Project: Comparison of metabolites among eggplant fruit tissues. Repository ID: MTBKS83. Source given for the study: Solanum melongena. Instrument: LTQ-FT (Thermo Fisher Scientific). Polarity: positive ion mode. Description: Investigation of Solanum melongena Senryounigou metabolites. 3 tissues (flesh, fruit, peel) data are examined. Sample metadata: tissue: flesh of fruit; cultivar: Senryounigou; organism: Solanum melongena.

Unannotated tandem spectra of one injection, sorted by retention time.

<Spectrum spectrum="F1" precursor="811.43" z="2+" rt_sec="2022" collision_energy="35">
<moz>1222.72 1221.62 1166.57 1165.56 1164.56 1066.59 1065.57 994.53 793.73 789.07 788.21 737.20 736.36 727.77 723.66 722.71 681.59 680.58 679.86 667.00 666.11 308.30</moz>
<I>7 14 5 18 29 6 11 7 9 8 21 100 83 8 6 28 7 51 59 8 27 6</I>
</Spectrum>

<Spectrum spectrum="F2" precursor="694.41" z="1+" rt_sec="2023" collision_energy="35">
<moz>659.26 514.94 514.25 501.27 497.34 461.46 353.25 335.33 261.39 243.28</moz>
<I>72 26 8 7 100 6 85 26 20 9</I>
</Spectrum>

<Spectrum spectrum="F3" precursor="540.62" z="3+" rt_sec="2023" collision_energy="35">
<moz>737.55 736.63 680.18 509.93 497.91 491.53</moz>
<I>19 100 6 8 5 11</I>
</Spectrum>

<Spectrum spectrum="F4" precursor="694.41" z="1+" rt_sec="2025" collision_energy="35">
<moz>659.15 514.86 514.18 497.26 479.38 353.21 335.38 261.33 243.34</moz>
<I>37 28 7 100 4 70 20 15 7</I>
</Spectrum>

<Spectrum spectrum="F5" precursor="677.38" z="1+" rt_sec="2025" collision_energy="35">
<moz>659.12 553.88 515.41 497.33 479.28 461.09 405.36 353.36 335.38 279.14 261.27 243.34</moz>
<I>59 8 4 100 5 5 6 79 30 6 34 15</I>
</Spectrum>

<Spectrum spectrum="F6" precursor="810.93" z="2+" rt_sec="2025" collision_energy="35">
<moz>1223.69 1222.60 1221.55 1165.56 1164.61 1066.65 1065.59 994.43 793.26 788.22 737.68 736.68 727.62 723.18 722.39 680.95 680.09 666.96 666.11</moz>
<I>4 4 11 12 15 4 11 4 8 20 11 100 8 10 6 16 64 5 19</I>
</Spectrum>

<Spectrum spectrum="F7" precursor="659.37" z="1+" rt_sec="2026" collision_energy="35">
<moz>497.46 480.46 479.23 461.41 444.47 443.32 425.26 419.33 405.39 389.52 387.33 377.25 369.48 363.50 352.38 351.36 336.42 335.34 333.41 315.44 261.39 243.27</moz>
<I>23 16 60 38 14 100 11 17 18 14 15 27 30 16 15 30 16 82 12 19 16 16</I>
</Spectrum>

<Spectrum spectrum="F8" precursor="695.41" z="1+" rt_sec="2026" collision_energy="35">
<moz>676.91 660.31 659.24 516.00 514.94 514.30 498.30 497.31 354.34 353.24 335.30 261.25 243.44</moz>
<I>6 11 42 5 38 10 26 100 16 74 17 13 7</I>
</Spectrum>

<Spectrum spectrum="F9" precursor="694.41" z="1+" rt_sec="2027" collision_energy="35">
<moz>659.27 515.02 514.20 497.30 353.32 335.33 261.27 243.18</moz>
<I>43 26 13 100 72 21 14 8</I>
</Spectrum>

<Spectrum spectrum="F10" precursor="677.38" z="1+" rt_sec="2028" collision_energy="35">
<moz>659.30 515.39 514.72 497.37 479.31 353.38 335.44 261.33 243.22</moz>
<I>53 5 8 100 8 66 34 24 12</I>
</Spectrum>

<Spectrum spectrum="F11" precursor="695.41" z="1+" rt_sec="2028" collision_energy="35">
<moz>676.96 660.29 659.30 516.00 514.83 513.98 498.37 497.31 354.36 353.28 335.34 261.24 243.30</moz>
<I>5 9 46 7 47 6 23 100 14 77 22 16 7</I>
</Spectrum>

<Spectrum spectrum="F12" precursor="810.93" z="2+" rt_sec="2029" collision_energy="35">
<moz>1222.60 1221.63 1166.66 1165.57 1164.58 1066.55 1065.54 994.60 794.09 793.28 789.10 788.12 737.59 736.66 728.09 723.68 723.01 722.33 681.03 680.11 666.79 665.87</moz>
<I>5 10 5 12 20 6 6 5 5 8 6 17 22 100 5 5 9 10 16 66 10 13</I>
</Spectrum>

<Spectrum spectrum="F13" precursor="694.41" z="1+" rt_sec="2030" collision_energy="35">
<moz>659.23 515.00 514.23 497.33 353.33 335.37 261.24 243.25</moz>
<I>34 22 15 100 67 17 14 9</I>
</Spectrum>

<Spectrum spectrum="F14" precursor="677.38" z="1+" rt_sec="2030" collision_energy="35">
<moz>659.24 600.62 515.20 497.25 405.50 353.24 335.38 261.33 243.35</moz>
<I>47 5 8 75 8 100 18 25 7</I>
</Spectrum>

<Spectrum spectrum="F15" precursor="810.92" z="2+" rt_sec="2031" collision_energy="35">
<moz>1222.61 1221.59 1165.56 1164.54 1066.60 1065.56 994.55 793.95 793.13 788.22 738.16 737.55 736.69 727.74 723.17 722.40 681.11 680.08 667.10 666.10 308.32</moz>
<I>4 8 10 17 4 7 5 4 6 18 5 12 100 8 8 10 11 57 6 12 4</I>
</Spectrum>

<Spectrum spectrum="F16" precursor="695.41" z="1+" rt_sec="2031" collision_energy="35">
<moz>676.79 660.24 659.28 516.09 515.25 514.64 514.00 498.29 497.30 479.29 354.32 353.23 335.28 262.34 261.26 243.23</moz>
<I>9 17 47 4 20 18 10 25 100 5 20 69 21 4 12 8</I>
</Spectrum>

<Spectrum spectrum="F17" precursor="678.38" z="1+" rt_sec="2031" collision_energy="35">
<moz>660.15 659.29 514.93 498.27 497.24 479.32 405.37 354.39 353.26 335.36 262.34 261.24 242.94</moz>
<I>6 31 11 17 100 6 5 10 70 15 6 17 5</I>
</Spectrum>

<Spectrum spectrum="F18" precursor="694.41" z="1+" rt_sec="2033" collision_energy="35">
<moz>659.29 658.69 595.57 514.95 514.14 497.33 479.35 353.32 335.41 261.25 243.25</moz>
<I>35 5 4 33 9 100 6 75 27 11 8</I>
</Spectrum>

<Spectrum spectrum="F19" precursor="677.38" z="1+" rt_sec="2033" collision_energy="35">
<moz>659.30 655.75 540.27 515.01 497.25 479.53 467.22 451.65 353.30 335.43 263.35 261.27 237.14</moz>
<I>46 5 4 6 100 7 7 5 62 15 5 29 4</I>
</Spectrum>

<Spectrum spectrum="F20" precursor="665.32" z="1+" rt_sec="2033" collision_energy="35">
<moz>647.22 473.05 455.23 437.41 419.30 293.37</moz>
<I>8 56 100 24 5 12</I>
</Spectrum>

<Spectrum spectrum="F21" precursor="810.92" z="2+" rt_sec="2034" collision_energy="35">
<moz>1222.68 1221.64 1165.58 1164.61 1066.54 1065.50 994.47 794.17 793.32 788.94 788.19 737.65 736.70 728.27 723.16 722.42 681.11 680.13 666.60 665.85</moz>
<I>6 11 12 20 6 7 5 4 7 4 12 14 100 5 9 10 12 62 9 9</I>
</Spectrum>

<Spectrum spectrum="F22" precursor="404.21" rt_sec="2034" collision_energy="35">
<moz>388.15 387.09</moz>
<I>5 100</I>
</Spectrum>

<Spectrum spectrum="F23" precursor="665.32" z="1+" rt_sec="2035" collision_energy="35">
<moz>647.31 473.21 472.47 455.27 437.24 419.35 293.24</moz>
<I>7 40 9 100 17 4 14</I>
</Spectrum>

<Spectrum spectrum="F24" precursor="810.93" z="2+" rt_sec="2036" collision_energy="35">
<moz>1222.68 1221.67 1165.54 1164.56 1066.49 1065.50 994.50 794.19 793.30 788.17 737.56 736.60 728.21 722.57 681.12 680.05 666.11</moz>
<I>7 9 10 24 6 10 5 5 14 13 17 100 5 20 12 67 19</I>
</Spectrum>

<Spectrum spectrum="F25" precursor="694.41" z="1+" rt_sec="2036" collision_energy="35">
<moz>677.51 676.52 659.44 597.57 595.42 514.94 502.12 501.27 497.38 469.15 461.37 441.88 425.38 353.37 335.41 271.21 261.15 243.07</moz>
<I>6 4 48 11 12 32 7 8 100 9 4 6 5 81 18 5 18 12</I>
</Spectrum>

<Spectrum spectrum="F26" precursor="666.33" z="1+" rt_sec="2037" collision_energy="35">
<moz>647.22 474.14 473.12 472.48 456.21 455.19 437.29 419.20 293.32</moz>
<I>6 9 49 13 27 100 11 4 6</I>
</Spectrum>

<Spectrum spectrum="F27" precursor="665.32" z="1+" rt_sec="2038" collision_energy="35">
<moz>647.17 473.20 472.57 455.21 454.61 437.30 419.32 293.29</moz>
<I>9 44 11 100 8 19 7 12</I>
</Spectrum>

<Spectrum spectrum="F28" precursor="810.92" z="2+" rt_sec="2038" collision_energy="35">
<moz>1222.60 1221.56 1165.60 1164.54 1066.64 1065.56 793.19 789.06 788.10 737.57 736.57 727.66 723.26 722.36 681.13 680.07 666.64 665.92</moz>
<I>6 8 10 20 6 8 6 5 14 16 100 5 8 9 11 58 9 11</I>
</Spectrum>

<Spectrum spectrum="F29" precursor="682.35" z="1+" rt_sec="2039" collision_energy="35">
<moz>666.64 664.81 647.48 646.76 629.24 569.53 473.67 472.96 455.21 436.94 293.35</moz>
<I>5 72 25 11 10 8 9 100 82 6 4</I>
</Spectrum>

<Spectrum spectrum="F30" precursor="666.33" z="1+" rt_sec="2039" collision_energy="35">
<moz>647.11 474.15 473.12 456.21 455.24 437.39 419.45 293.30</moz>
<I>6 11 49 21 100 14 5 9</I>
</Spectrum>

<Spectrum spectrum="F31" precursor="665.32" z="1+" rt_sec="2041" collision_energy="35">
<moz>647.29 473.10 455.26 437.28 419.28 293.29</moz>
<I>7 51 100 23 7 9</I>
</Spectrum>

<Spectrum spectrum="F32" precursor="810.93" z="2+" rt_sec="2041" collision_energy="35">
<moz>1222.70 1221.58 1166.70 1165.62 1164.55 1066.51 1065.52 994.50 794.07 793.13 789.23 788.15 737.13 736.34 727.72 722.69 681.09 680.48 679.81 667.15 666.06 308.35</moz>
<I>8 14 7 22 24 6 11 6 9 8 7 30 100 81 8 26 11 38 51 6 25 6</I>
</Spectrum>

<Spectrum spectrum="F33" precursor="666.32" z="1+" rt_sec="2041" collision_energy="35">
<moz>647.22 474.13 473.05 456.24 455.18 438.22 437.25 419.21 293.27</moz>
<I>8 10 65 22 100 6 11 4 9</I>
</Spectrum>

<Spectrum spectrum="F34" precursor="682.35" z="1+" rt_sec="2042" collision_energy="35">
<moz>666.81 664.91 647.53 646.85 629.55 612.93 569.58 473.18 472.21 455.31 437.23</moz>
<I>5 49 6 19 6 7 5 100 19 89 10</I>
</Spectrum>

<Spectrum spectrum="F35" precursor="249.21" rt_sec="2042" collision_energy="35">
<moz>231.20 175.05 173.07 117.16 115.01 101.10</moz>
<I>6 5 100 8 34 7</I>
</Spectrum>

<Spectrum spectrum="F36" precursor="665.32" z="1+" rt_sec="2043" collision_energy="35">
<moz>647.41 473.13 455.18 437.32 419.37 293.31</moz>
<I>7 39 100 20 7 12</I>
</Spectrum>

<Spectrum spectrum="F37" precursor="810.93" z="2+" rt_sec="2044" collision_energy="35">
<moz>1222.55 1221.62 1165.54 1164.54 1065.51 994.57 793.65 788.90 788.17 737.61 736.66 727.64 723.54 722.70 681.08 680.15 666.14</moz>
<I>5 9 11 22 8 4 5 5 13 18 100 6 5 13 9 64 16</I>
</Spectrum>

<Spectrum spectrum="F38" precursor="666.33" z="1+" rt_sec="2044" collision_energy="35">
<moz>647.15 474.13 473.02 456.16 455.18 437.24 419.26 293.25 283.14</moz>
<I>7 12 61 24 100 16 5 12 5</I>
</Spectrum>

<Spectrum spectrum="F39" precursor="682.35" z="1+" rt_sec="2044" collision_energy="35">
<moz>664.84 663.38 647.43 646.58 629.19 569.55 472.99 455.22 437.51</moz>
<I>51 13 21 12 7 5 100 65 6</I>
</Spectrum>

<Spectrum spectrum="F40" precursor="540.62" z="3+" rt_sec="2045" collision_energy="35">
<moz>737.57 736.63 680.04 509.82 498.06 491.40</moz>
<I>24 100 6 10 5 14</I>
</Spectrum>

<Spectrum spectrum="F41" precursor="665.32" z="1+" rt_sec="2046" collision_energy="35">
<moz>647.33 629.19 473.18 455.22 437.23 419.36 293.40</moz>
<I>11 5 48 100 22 9 11</I>
</Spectrum>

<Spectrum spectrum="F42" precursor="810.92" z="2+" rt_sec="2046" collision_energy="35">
<moz>1222.60 1221.61 1166.73 1165.61 1164.53 1066.61 1065.51 994.53 793.29 789.07 788.12 738.16 737.46 736.66 727.77 723.11 722.41 681.13 680.12 667.12 666.49 665.88</moz>
<I>6 10 5 11 19 5 9 5 9 6 14 6 13 100 7 12 10 9 58 4 9 11</I>
</Spectrum>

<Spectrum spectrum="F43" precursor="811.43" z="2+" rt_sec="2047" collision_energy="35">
<moz>1222.79 1221.58 1166.62 1165.54 1164.61 1066.53 1065.56 793.74 788.67 787.94 737.69 736.67 727.88 723.17 722.45 681.13 680.16 666.14</moz>
<I>5 9 4 11 15 4 6 6 10 11 15 100 5 8 10 12 52 15</I>
</Spectrum>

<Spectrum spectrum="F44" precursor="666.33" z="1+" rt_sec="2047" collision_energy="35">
<moz>648.27 647.12 474.19 473.13 472.51 456.28 455.28 454.61 438.37 437.30 419.24 293.23</moz>
<I>4 8 9 48 7 20 100 6 6 15 5 9</I>
</Spectrum>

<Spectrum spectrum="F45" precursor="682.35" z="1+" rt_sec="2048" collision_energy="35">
<moz>664.80 647.15 569.48 472.90 455.32 437.35</moz>
<I>51 30 7 100 67 7</I>
</Spectrum>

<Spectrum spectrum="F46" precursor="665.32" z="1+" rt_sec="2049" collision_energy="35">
<moz>647.19 473.14 472.52 455.24 437.34 419.30 293.25</moz>
<I>8 33 8 100 28 6 13</I>
</Spectrum>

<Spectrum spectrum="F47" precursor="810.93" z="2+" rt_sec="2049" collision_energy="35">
<moz>1222.58 1221.61 1165.61 1164.56 1066.60 1065.48 994.50 794.08 793.11 788.17 737.60 736.65 722.69 681.11 680.09 667.09 666.12</moz>
<I>6 7 11 18 5 8 5 6 6 16 17 100 10 12 60 4 18</I>
</Spectrum>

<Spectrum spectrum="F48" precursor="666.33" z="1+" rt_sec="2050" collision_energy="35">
<moz>647.19 474.14 473.12 472.49 456.19 455.17 437.33 419.29 293.37 283.26</moz>
<I>6 11 51 8 28 100 17 4 12 5</I>
</Spectrum>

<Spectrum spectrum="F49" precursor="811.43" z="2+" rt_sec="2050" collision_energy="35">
<moz>1222.61 1221.65 1166.63 1165.61 1164.56 1066.59 1065.57 995.59 794.16 793.37 788.96 788.21 780.17 738.06 737.17 736.47 727.60 722.67 681.13 680.14 667.07 666.11</moz>
<I>9 15 5 12 28 8 11 5 8 10 8 27 5 5 89 100 8 26 17 82 7 21</I>
</Spectrum>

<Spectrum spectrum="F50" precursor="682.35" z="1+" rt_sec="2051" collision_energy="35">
<moz>664.74 647.11 629.31 475.47 473.10 455.31 437.17 331.46 293.43</moz>
<I>65 29 9 4 100 89 12 4 4</I>
</Spectrum>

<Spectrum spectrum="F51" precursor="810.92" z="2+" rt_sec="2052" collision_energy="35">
<moz>1222.59 1221.55 1166.62 1165.61 1164.65 1066.61 1065.53 994.53 793.98 793.23 788.15 737.63 736.64 722.62 681.17 680.07 666.64 665.88</moz>
<I>8 10 5 12 22 4 9 5 4 10 17 23 100 15 12 72 11 11</I>
</Spectrum>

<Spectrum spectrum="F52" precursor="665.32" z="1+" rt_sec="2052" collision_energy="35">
<moz>647.27 473.11 455.21 437.41 419.21 293.34 283.28</moz>
<I>10 36 100 24 5 13 4</I>
</Spectrum>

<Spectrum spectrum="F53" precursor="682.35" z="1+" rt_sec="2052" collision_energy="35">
<moz>665.07 664.35 648.33 646.98 629.61 571.54 570.52 569.61 490.85 473.11 472.12 471.40 455.24 437.25 311.29 293.49</moz>
<I>41 9 6 26 5 5 5 9 5 100 19 6 72 5 5 4</I>
</Spectrum>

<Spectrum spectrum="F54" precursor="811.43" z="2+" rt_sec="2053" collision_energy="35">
<moz>1222.64 1221.64 1165.61 1164.66 1066.46 1065.50 994.42 793.21 788.16 737.61 736.64 727.81 723.13 722.45 681.10 680.10 666.65 665.81</moz>
<I>6 7 12 18 6 6 6 7 18 20 100 5 7 7 12 58 10 9</I>
</Spectrum>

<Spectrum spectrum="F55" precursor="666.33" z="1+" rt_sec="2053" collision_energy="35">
<moz>647.14 474.13 473.03 456.21 455.12 438.32 437.23 419.22 311.17 293.27</moz>
<I>9 8 54 30 100 8 21 4 4 15</I>
</Spectrum>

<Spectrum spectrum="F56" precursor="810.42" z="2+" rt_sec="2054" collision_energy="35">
<moz>1222.63 1221.66 1166.64 1165.73 1164.62 1065.58 994.50 794.11 793.24 789.08 788.11 737.64 736.66 722.67 681.03 680.10 666.67 665.86</moz>
<I>6 10 5 14 22 9 6 4 9 5 20 16 100 15 13 59 10 10</I>
</Spectrum>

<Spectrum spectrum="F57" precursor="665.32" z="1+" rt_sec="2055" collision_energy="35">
<moz>646.88 473.19 472.56 455.19 437.25 419.22 293.30 283.32</moz>
<I>9 40 9 100 20 10 13 4</I>
</Spectrum>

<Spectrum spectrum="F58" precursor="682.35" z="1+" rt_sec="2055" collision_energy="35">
<moz>664.92 664.27 647.71 646.97 629.62 570.36 569.55 568.64 552.60 500.95 489.24 473.97 472.99 471.95 470.49 455.31 437.20 419.15 283.50</moz>
<I>47 17 6 57 7 4 10 12 5 5 5 7 87 13 4 100 9 6 4</I>
</Spectrum>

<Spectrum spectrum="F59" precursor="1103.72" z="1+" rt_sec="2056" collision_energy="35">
<moz>1085.72 1084.70 1083.66 1045.56 1044.52 1043.52 893.64 892.49 891.69 834.40 667.34 666.36 665.40 648.34 647.38 632.25 608.41 607.37 486.32 485.35 391.26 339.24</moz>
<I>5 18 21 9 16 36 6 11 4 7 10 42 100 7 15 9 9 8 11 8 5 5</I>
</Spectrum>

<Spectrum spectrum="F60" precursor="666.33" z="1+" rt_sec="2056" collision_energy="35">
<moz>648.33 647.03 474.23 473.17 472.54 456.32 455.23 438.33 437.30 419.44 293.28</moz>
<I>4 12 10 42 8 21 100 7 20 6 13</I>
</Spectrum>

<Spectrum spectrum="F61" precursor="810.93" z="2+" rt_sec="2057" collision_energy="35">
<moz>1222.77 1221.61 1165.58 1164.59 1066.57 1065.48 994.46 793.23 788.69 787.88 737.65 736.65 723.54 722.59 681.53 680.56 679.86 667.01 666.12</moz>
<I>7 9 15 19 4 7 6 8 14 9 19 100 5 15 4 33 36 5 18</I>
</Spectrum>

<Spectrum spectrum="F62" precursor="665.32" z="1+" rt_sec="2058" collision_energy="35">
<moz>647.40 473.05 455.17 437.34 419.27 293.28 283.25</moz>
<I>12 58 100 28 10 21 7</I>
</Spectrum>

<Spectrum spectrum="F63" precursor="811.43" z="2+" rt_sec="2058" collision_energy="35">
<moz>1222.68 1221.60 1165.58 1164.58 1066.52 1065.56 794.08 793.32 788.14 737.62 736.65 723.16 722.38 681.06 680.10 666.13</moz>
<I>5 7 11 17 5 8 5 7 17 23 100 10 6 14 55 13</I>
</Spectrum>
